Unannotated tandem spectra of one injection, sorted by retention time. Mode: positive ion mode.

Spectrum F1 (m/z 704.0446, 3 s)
84.953:5 295.011:5 602.026:11 644.013:100 645.013:13

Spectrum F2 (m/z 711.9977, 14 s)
158.961:14 191.039:13 196.865:13 203.054:15 206.893:40 208.889:21 216.921:100 218.918:26 232.897:14 254.821:20 264.851:34 266.849:19 274.880:12 392.796:18

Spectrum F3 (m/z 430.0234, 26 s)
104.994:5 135.002:5 160.978:2 162.998:4 196.033:100 197.036:9 202.990:2 221.002:31 372.066:52 373.063:6 374.071:3

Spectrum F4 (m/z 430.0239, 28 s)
104.990:4 116.995:2 132.986:4 135.004:3 162.994:2 196.035:100 197.037:7 221.004:26 222.011:2 372.070:57 373.069:6 374.077:3

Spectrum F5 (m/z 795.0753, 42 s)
174.052:24 203.053:9 644.011:100 645.016:16 738.937:5

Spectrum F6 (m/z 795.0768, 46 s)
174.050:19 188.072:6 212.067:5 643.925:7 644.012:100 644.948:7 645.019:16

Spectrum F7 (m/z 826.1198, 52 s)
146.059:3 188.070:48 189.073:6 205.096:10 622.029:100 623.030:16

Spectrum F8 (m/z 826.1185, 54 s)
146.061:4 188.070:50 189.073:3 205.097:10 206.101:2 540.008:2 622.028:100 623.034:16 624.033:2

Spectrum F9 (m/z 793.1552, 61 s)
137.096:7 154.122:27 155.126:3 172.132:100 173.135:12

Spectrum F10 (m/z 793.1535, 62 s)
137.095:5 154.122:31 155.106:2 155.125:3 172.132:100 173.135:12

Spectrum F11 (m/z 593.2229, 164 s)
148.081:3 239.107:5 266.132:4 267.134:3 270.131:3 360.135:8 374.146:6 417.099:3 417.134:3 417.191:100 418.193:26 419.199:5 593.229:13

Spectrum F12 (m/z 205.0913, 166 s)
100.991:32 117.039:14 119.000:38 133.014:9 137.006:23 145.016:44 161.064:11 163.027:100 164.034:6 179.022:11 181.036:45 182.045:11 187.029:10 189.043:51

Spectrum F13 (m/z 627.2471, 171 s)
393.207:6 451.214:100 452.220:22 453.211:7 624.032:12 625.040:2 627.244:12

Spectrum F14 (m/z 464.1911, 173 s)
90.087:4 181.063:7 199.074:100 200.079:12 201.080:4 210.088:3 213.091:12 214.095:5 323.024:3 361.241:3 405.170:3 406.156:4

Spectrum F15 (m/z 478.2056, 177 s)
153.079:5 181.060:13 209.071:6 213.089:100 214.091:12 215.095:6 261.004:8 308.001:6

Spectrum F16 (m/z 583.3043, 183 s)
129.094:6 210.084:9 241.078:6 406.170:15 408.166:8 409.166:5 523.272:100 524.275:15 525.277:6

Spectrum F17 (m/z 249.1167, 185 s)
118.998:22 137.010:27 145.014:33 161.066:11 163.025:92 179.025:9 181.036:71 183.077:12 187.025:12 189.044:80 196.091:10 207.053:100 209.048:9 233.069:65

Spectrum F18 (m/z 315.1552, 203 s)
145.016:17 161.062:16 163.026:22 181.036:31 189.044:17 196.085:12 207.054:70 218.098:15 225.065:19 233.068:41 251.079:100 252.083:12 277.094:65 315.157:12

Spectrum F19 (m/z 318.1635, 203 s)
145.018:54 163.021:82 166.128:35 169.041:35 181.038:95 207.052:100 225.071:60 233.073:35 251.080:88 252.087:66 262.145:46 277.099:90 278.100:55 279.103:36

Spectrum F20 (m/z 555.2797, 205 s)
217.987:3 323.020:3 393.026:3 537.263:8 555.279:100

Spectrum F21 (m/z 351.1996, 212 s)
89.059:100 133.084:49 135.093:25 136.072:28 162.092:35 163.089:35 164.094:49 177.104:51 187.084:29 188.069:43 191.085:34 207.106:24 261.132:28 287.140:34

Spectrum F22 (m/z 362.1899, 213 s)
133.081:56 178.116:37 182.118:47 184.086:30 189.043:28 201.047:71 207.054:96 233.066:40 242.073:34 251.081:81 277.095:100 321.119:35 337.206:43 359.683:58

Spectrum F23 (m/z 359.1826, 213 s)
89.060:15 145.018:11 163.030:25 181.038:28 189.042:16 196.086:23 207.053:99 218.100:22 233.068:65 251.079:100 277.095:67 303.107:12 321.118:33 359.185:39

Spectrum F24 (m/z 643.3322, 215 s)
98.025:3 148.069:3 334.948:2 602.018:6 625.322:5 643.331:100

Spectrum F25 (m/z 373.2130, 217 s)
131.053:14 133.088:100 177.103:18 241.071:15 245.934:20 247.933:47 257.088:15 271.128:18 287.146:15 303.130:20 345.970:14

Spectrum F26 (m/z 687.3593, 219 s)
147.049:4 149.046:2 191.060:1 455.058:1 495.733:1 622.032:3 669.318:1 669.359:2 687.359:100

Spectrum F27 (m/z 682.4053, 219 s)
77.005:7 103.021:13 119.014:9 121.030:8 145.068:28 147.046:100 148.053:10 189.093:23 190.094:8 191.073:52 192.079:7 235.103:9 622.026:19 623.034:8

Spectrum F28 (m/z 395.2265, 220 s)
89.059:94 131.067:33 133.087:83 134.089:56 135.012:28 177.110:100 209.029:24 217.076:32 235.092:25 267.130:23 278.139:31 287.144:26 303.139:31 393.204:32

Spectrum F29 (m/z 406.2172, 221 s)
89.061:25 119.001:21 157.108:16 159.093:42 177.110:27 199.090:17 207.053:68 225.059:19 251.082:52 263.077:20 277.068:18 277.094:81 339.216:18 406.218:100

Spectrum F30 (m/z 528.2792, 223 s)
86.096:10 110.071:30 132.099:14 159.090:15 166.061:39 173.130:25 223.156:22 234.123:28 245.181:9 251.148:100 296.153:10 324.150:16 437.224:26 453.195:11

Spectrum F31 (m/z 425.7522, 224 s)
133.085:39 177.112:65 189.041:40 196.085:27 207.055:44 221.140:24 233.070:67 240.118:35 251.079:100 277.094:90 303.112:28 321.121:39 381.200:24 409.173:25

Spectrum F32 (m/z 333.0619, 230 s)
198.081:19 212.094:22 213.099:30 225.067:16 226.073:61 227.073:10 227.116:16 229.098:21 240.091:25 241.094:100 242.102:16 255.108:20 283.106:30 333.062:22

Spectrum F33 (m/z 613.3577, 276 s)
126.091:5 180.101:100 181.100:5 182.102:5 203.048:7 235.068:9 253.076:9 271.086:17 272.085:8 315.075:11 327.112:7 333.092:5 373.233:7 475.155:7

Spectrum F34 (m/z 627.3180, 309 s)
147.045:12 148.047:4 225.043:6 457.986:5 477.989:5 540.009:4 542.017:8 543.013:6 623.980:4 624.032:39 625.032:12 627.320:100

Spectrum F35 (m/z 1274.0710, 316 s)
129.101:43 226.116:38 230.112:100 242.187:23 354.173:28 358.170:84 462.218:48 469.203:27 575.303:34 598.245:19 729.289:19 761.404:36 762.413:20 874.488:22

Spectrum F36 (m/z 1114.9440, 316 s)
101.069:32 120.081:68 129.101:48 136.075:38 230.113:100 242.188:30 300.191:34 358.172:71 462.219:68 575.305:73 761.404:94 762.408:34 874.492:75 875.485:37

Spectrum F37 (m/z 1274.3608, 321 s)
129.099:22 136.075:24 226.117:25 230.113:100 242.186:16 354.179:33 358.172:61 462.222:39 469.210:18 575.300:27 674.382:19 761.397:26 762.401:19 874.486:18

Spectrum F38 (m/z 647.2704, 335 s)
115.041:9 129.101:10 205.092:8 255.111:11 299.137:100 300.139:15 301.118:9 327.131:8 413.167:12 441.167:10 442.168:7 443.185:15 645.215:8 647.275:16

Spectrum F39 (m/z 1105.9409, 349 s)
120.080:68 136.075:57 147.076:32 169.097:18 213.086:14 216.096:22 230.110:16 248.122:61 270.147:32 398.176:15 398.201:15 416.212:100 417.217:23 440.213:46

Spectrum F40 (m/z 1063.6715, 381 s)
104.106:26 184.072:51 483.247:5 502.329:6 520.339:100 521.342:27 522.344:4 526.330:5 542.321:13 543.325:4 544.339:95 545.342:27 546.344:5 1063.672:16

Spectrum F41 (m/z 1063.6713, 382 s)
104.106:43 184.072:67 483.249:36 484.256:9 502.330:8 520.338:98 521.343:31 526.331:10 542.321:58 543.325:18 544.339:100 545.345:22 546.345:6 1063.668:10

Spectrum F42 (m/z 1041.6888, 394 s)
104.106:20 184.072:41 185.076:2 478.330:6 496.339:100 497.342:24 498.345:3 528.345:5 546.355:96 547.358:26 548.362:5 1041.689:22

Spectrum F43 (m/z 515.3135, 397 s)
86.095:5 104.106:38 140.067:4 146.980:22 147.083:5 184.073:11 216.978:4 233.189:4 277.209:5 313.275:30 314.284:6 415.209:6 459.246:100 478.329:4

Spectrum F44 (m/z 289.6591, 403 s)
98.983:14 125.001:29 184.074:41 188.924:26 206.935:17 214.939:100 232.953:12 237.991:28 252.959:18 256.003:100 270.968:20 272.996:18 274.011:31 274.983:13

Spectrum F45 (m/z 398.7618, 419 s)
109.105:6 125.000:7 133.963:7 163.016:12 164.016:7 181.027:16 184.071:12 264.258:7 319.189:10 331.215:15 337.205:100 338.206:14 355.202:8 357.233:10

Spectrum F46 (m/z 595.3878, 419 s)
89.060:5 104.107:7 124.998:4 133.083:7 177.112:16 184.072:100 185.076:3 221.139:3 283.169:6 289.159:3 333.190:9 349.174:2 377.212:4 595.383:20

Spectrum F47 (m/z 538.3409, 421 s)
104.098:8 133.083:31 177.109:34 184.072:100 205.078:7 289.160:12 331.175:7 333.185:25 375.199:10 377.206:12 393.213:8 399.275:9 478.328:10 507.281:7

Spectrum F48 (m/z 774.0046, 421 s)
117.089:11 133.084:53 144.075:11 166.089:8 175.096:6 177.110:30 178.114:7 184.073:100 221.141:6 257.245:8 289.163:10 290.160:5 333.188:14 377.216:10

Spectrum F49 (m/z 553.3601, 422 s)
115.076:4 133.083:6 177.111:4 184.075:6 333.185:5 416.127:13 420.199:35 421.200:11 508.176:18 509.181:9 533.224:16 534.220:8 551.231:100 551.352:43

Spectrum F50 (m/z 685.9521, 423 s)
89.061:33 133.085:100 166.089:18 169.193:12 177.110:92 178.114:11 184.077:13 221.137:23 283.175:22 289.161:20 333.187:46 334.191:12 375.199:14 377.212:23

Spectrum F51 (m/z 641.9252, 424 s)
87.045:9 89.060:33 124.081:11 133.085:100 177.110:84 221.138:28 283.174:18 289.161:39 331.171:9 333.187:47 334.189:12 377.213:34 399.266:12 419.226:12

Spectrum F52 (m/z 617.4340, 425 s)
117.089:23 131.069:26 133.085:100 175.096:16 177.111:98 184.075:26 221.134:16 289.159:32 333.184:49 377.204:24 399.262:14 443.298:18 475.995:17 540.003:25

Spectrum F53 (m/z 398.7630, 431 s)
86.097:9 124.996:9 163.014:21 184.071:39 216.981:7 233.114:7 313.207:12 319.191:18 331.213:19 337.205:100 338.211:18 339.217:11 355.219:7 397.220:11

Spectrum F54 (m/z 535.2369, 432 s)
104.108:5 133.086:6 163.012:8 184.072:27 227.117:6 239.099:11 253.165:5 319.196:10 335.180:6 337.202:25 338.202:6 359.029:7 478.333:18 535.232:100

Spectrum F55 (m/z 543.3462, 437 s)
104.107:34 125.000:3 146.980:16 184.073:24 281.048:3 299.060:25 300.062:10 301.055:5 320.140:4 341.303:24 408.232:10 487.279:100 488.281:5 506.357:4

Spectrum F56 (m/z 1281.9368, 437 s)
104.106:6 184.073:100 185.074:4 506.358:2 524.371:40 525.378:10 526.376:2 546.358:3 758.568:31 759.578:11 760.574:8 761.585:4 780.559:5 1281.926:6

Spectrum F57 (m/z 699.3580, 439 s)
86.097:1 101.058:2 125.003:2 133.085:2 145.066:2 147.045:3 148.047:2 165.061:1 169.047:1 184.072:19 191.072:3 191.127:1 487.279:1 699.359:100

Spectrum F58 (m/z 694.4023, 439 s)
104.108:9 117.089:7 133.085:18 145.067:27 146.071:7 147.046:100 148.051:24 165.056:9 184.073:39 189.094:13 191.071:43 235.094:8 239.095:51 240.093:15

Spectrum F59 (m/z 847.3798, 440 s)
133.084:3 146.982:3 147.046:2 184.074:12 282.005:1 283.048:1 299.060:8 300.061:7 301.059:16 302.057:4 303.063:1 478.328:3 502.328:2 847.380:100

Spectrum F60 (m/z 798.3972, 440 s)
133.085:7 147.047:9 184.072:60 185.075:3 191.072:3 281.050:12 282.049:3 299.061:100 300.062:21 301.058:13 302.063:3 325.075:4 798.390:3

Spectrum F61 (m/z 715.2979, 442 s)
111.091:2 133.080:2 147.045:3 184.073:24 227.035:2 299.060:4 300.066:6 301.058:16 302.056:2 303.066:2 575.506:5 576.511:2 577.515:2 715.299:100

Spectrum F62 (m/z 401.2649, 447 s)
117.963:12 124.999:9 133.969:10 163.015:18 184.072:25 313.207:12 319.192:22 320.199:11 331.214:24 337.203:100 338.207:28 339.222:12 355.208:12 401.263:19

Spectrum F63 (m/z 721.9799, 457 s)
89.059:14 117.088:7 133.085:45 177.111:53 184.071:100 221.139:12 283.181:13 285.282:9 309.186:7 329.301:7 333.189:18 361.270:8 377.218:13 478.320:9

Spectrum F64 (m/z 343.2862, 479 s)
93.069:6 97.085:5 98.985:5 124.996:30 171.074:5 184.071:100 198.033:7 256.264:5 264.268:43 265.250:7 265.276:9

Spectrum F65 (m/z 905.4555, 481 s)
147.044:5 148.048:2 149.047:2 177.116:1 184.075:3 189.093:2 191.072:4 193.071:1 195.046:1 225.043:1 226.042:1 227.035:2 235.103:1 905.459:100

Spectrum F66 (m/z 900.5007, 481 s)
133.086:11 145.067:21 147.046:100 148.047:12 165.054:11 184.073:15 189.093:15 191.071:54 225.042:38 235.097:22 295.098:9 313.110:13 324.999:9 900.498:11

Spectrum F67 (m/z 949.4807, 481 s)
117.091:6 133.088:10 147.046:24 148.050:14 184.071:30 189.096:7 191.069:18 193.072:7 324.999:9 357.061:6 358.062:7 502.324:6 780.543:7 949.478:100

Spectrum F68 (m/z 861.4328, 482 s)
133.086:1 145.066:1 147.047:8 149.044:2 184.073:5 189.097:1 191.073:4 192.074:1 193.073:1 225.044:1 227.042:1 268.002:1 283.998:4 861.432:100

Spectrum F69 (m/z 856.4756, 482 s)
133.086:9 145.067:17 147.046:100 148.050:9 184.073:22 189.091:12 191.073:42 225.043:17 226.045:6 235.100:16 283.996:5 313.115:9 355.063:7 856.470:7

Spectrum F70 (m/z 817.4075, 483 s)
124.999:2 147.045:7 184.071:100 185.074:9 186.079:2 191.073:5

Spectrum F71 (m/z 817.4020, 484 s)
124.999:2 147.046:5 184.072:100 185.076:13 186.076:3 191.073:3 817.402:52

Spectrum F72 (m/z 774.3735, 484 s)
147.046:4 184.072:100 185.074:9 186.075:3 774.383:57

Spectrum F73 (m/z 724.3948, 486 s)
145.067:24 146.979:16 147.045:100 148.048:11 165.056:10 184.070:20 189.092:16 191.070:37 225.038:19 235.097:12 542.483:43 543.486:18 666.472:33 667.474:15

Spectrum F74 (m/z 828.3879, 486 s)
133.087:9 146.979:15 147.046:19 184.071:90 191.080:8 285.006:11 305.979:19 355.066:100 356.068:31 357.069:14 373.077:17 645.478:16 649.512:13 773.512:10

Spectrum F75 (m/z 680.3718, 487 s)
145.066:31 147.045:100 148.050:8 184.071:60 185.072:20 186.075:10 189.090:25 190.094:6 191.070:20 225.040:21 279.133:7 295.101:8 313.116:7 355.075:13

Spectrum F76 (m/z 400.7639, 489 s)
86.097:4 115.963:5 157.012:4 163.014:11 184.074:100 185.081:8 208.022:5 220.056:4 228.049:4 258.011:5 264.267:7 337.202:15 339.216:5 357.228:5

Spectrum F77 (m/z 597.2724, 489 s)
103.036:3 133.086:4 147.050:4 184.076:10 185.009:3 239.093:4 245.222:3 559.421:3 597.272:100

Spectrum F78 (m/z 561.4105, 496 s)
133.083:5 165.087:3 184.065:3 189.002:2 227.039:2 235.164:2 281.171:3 337.224:2 478.322:2 506.353:5 519.275:2 543.417:3 559.417:3 561.408:100

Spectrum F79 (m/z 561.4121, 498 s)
133.085:4 184.071:6 185.012:5 203.018:4 236.243:4 241.068:10 281.168:6 284.183:4 333.187:5 339.245:11 340.268:4 506.342:5 559.397:7 561.414:100

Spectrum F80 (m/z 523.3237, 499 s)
104.108:4 123.117:2 124.998:2 135.115:2 149.135:2 161.127:3 173.135:3 184.073:39 196.069:2 258.116:3 295.153:2 467.265:8 521.304:3 523.325:100

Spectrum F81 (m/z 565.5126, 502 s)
125.094:4 133.103:3 135.114:4 184.072:6 247.162:14 247.236:10 248.171:4 249.175:4 265.253:9 339.246:100 340.247:18 341.252:4 563.349:3 563.418:17

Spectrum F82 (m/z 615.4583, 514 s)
119.087:5 167.053:6 174.988:5 184.070:9 207.072:5 257.252:6 263.244:5 337.232:15 359.004:8 599.463:9 600.459:5 613.383:6 613.445:11 615.452:100

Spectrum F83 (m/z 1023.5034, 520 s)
133.085:3 145.071:4 147.045:14 148.048:3 149.046:2 177.111:2 184.075:3 189.092:2 191.074:8 235.099:4 236.103:2 279.122:3 1020.556:2 1023.505:100

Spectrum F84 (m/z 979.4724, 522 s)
133.083:2 145.066:3 147.046:10 148.051:2 149.041:2 184.068:3 189.101:2 190.098:2 191.072:4 192.075:2 235.096:3 279.129:2 299.061:2 979.473:100

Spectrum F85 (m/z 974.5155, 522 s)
133.083:12 145.065:21 147.046:100 148.048:10 149.044:8 167.053:6 184.072:8 189.093:10 191.071:46 193.071:7 235.098:21 279.120:7 299.061:9 369.123:7

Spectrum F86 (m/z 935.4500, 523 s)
133.084:3 145.064:3 147.044:17 148.051:3 149.047:2 177.110:2 189.092:2 191.069:7 195.049:4 225.040:2 235.098:5 305.980:4 932.506:2 935.446:100

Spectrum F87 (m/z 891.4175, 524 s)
89.061:1 133.086:1 145.066:3 147.045:7 148.046:3 149.044:1 184.074:2 189.094:2 191.071:5 192.074:1 235.095:2 542.303:1 629.548:1 891.422:100

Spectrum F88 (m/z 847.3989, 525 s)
133.084:1 145.067:1 147.046:6 148.048:2 149.042:1 184.072:19 185.077:1 189.093:1 191.072:3 192.072:1 233.123:1 235.098:1 497.281:1 847.396:100

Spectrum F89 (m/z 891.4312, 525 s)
133.085:5 145.066:7 147.044:14 177.109:5 184.073:7 189.102:5 191.071:20 195.050:3 223.056:4 235.096:3 355.071:3 627.535:4 629.530:4 891.421:100

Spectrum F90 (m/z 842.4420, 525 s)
133.086:5 145.067:25 147.047:100 167.054:6 184.072:67 185.074:6 189.093:14 191.071:29 192.075:6 225.041:7 235.099:7 299.060:8 369.116:6 497.267:6

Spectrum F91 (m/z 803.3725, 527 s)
146.981:25 147.046:5 184.072:100 185.075:4 283.997:4 313.269:4 599.500:6 621.485:31 622.487:16 623.493:7 745.475:25 746.484:8 747.491:4 803.370:58

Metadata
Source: Homo sapiens
MS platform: maXis
This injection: material: plasma
Study: S aureus infection biomarkers
